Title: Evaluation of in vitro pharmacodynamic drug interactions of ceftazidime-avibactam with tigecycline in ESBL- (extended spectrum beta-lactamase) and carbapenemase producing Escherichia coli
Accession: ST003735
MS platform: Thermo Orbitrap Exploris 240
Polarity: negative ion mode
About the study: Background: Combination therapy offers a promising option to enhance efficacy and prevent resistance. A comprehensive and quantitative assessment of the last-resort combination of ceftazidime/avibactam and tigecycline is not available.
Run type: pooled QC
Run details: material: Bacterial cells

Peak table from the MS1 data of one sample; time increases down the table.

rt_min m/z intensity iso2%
0.79 271.255 2.1e5 -
0.80 762.537 1.0e6 -
0.80 509.458 7.1e5 -
0.80 120.901 6.2e5 -
0.80 251.202 6.2e5 -
0.80 197.119 5.1e5 -
0.80 787.549 4.5e5 -
0.80 313.239 4.1e5 -
0.80 361.188 4.1e5 -
0.80 353.180 3.6e5 -
0.80 179.108 3.2e5 -
0.80 249.186 3.2e5 -
0.80 341.270 2.8e5 -
0.80 369.302 2.2e5 -
0.80 319.195 2.0e5 -
0.80 287.150 2.0e5 -
0.81 759.518 1.5e6 -
0.81 211.171 1.3e6 -
0.81 201.014 8.3e5 -
0.81 652.436 5.7e5 -
0.81 149.061 4.5e5 -
0.81 512.477 3.6e5 -
0.81 283.137 3.6e5 -
0.81 285.244 3.6e5 -
0.81 341.306 3.3e5 -
0.81 339.164 3.3e5 -
0.81 315.145 2.3e5 -
0.81 167.060 2.1e5 -
0.81 284.231 2.1e5 -
0.82 299.259 2.1e6 -
0.82 731.487 7.6e5 -
0.82 722.504 7.3e5 -
0.82 295.228 7.0e5 -
0.82 233.082 6.7e5 -
0.82 763.513 6.2e5 -
0.82 761.497 5.7e5 -
0.82 707.487 5.7e5 -
0.82 83.058 5.2e5 -
0.82 771.518 4.7e5 -
0.82 295.137 4.3e5 -
0.82 313.275 4.2e5 -
0.82 283.155 4.0e5 -
0.82 355.196 3.4e5 -
0.82 82.834 3.3e5 -
0.82 663.424 3.1e5 -
0.82 325.148 2.8e5 -
0.82 301.202 2.5e5 -
0.82 321.175 2.5e5 -
0.82 421.281 2.3e5 -
0.82 271.155 2.3e5 -
0.82 352.214 2.0e5 -
0.82 261.171 1.3e5 -
0.83 761.533 2.2e6 -
0.83 665.440 1.1e6 -
0.83 83.025 1.1e6 -
0.83 705.471 1.0e6 -
0.83 79.944 7.8e5 -
0.83 283.228 6.1e5 -
0.83 305.180 5.2e5 -
0.83 223.134 4.5e5 -
0.83 789.528 4.4e5 -
0.83 743.487 4.0e5 -
0.83 287.187 4.0e5 -
0.83 347.208 3.6e5 -
0.83 303.181 3.0e5 -
0.83 325.239 3.0e5 -
0.83 273.207 2.7e5 -
0.83 271.192 2.7e5 -
0.83 80.055 2.3e5 -
0.83 148.953 2.1e5 -
0.83 379.235 1.9e5 -
0.84 255.197 2.0e6 -
0.84 271.228 1.8e6 -
0.84 113.061 1.7e6 -
0.84 195.139 1.5e6 -
0.84 257.140 7.8e5 -
0.84 735.482 5.7e5 -
0.84 251.129 5.2e5 -
0.84 297.171 4.8e5 -
0.84 291.164 4.7e5 -
0.84 267.197 4.4e5 -
0.84 341.180 4.0e5 -
0.84 379.198 3.6e5 -
0.84 283.192 3.6e5 -
0.84 289.166 3.6e5 -
0.84 253.181 3.5e5 -
0.84 229.145 3.2e5 -
0.84 421.245 3.1e5 -
0.84 247.192 3.1e5 -
0.84 679.455 2.7e5 -
0.84 261.150 2.6e5 -
0.84 305.197 2.4e5 -
0.84 347.172 2.1e5 -
0.85 155.072 2.1e6 -
0.85 183.139 9.4e5 -
0.85 241.108 8.3e5 -
0.85 305.161 8.3e5 -
0.85 243.197 8.1e5 -
0.85 277.145 7.4e5 -
0.85 99.045 7.0e5 -
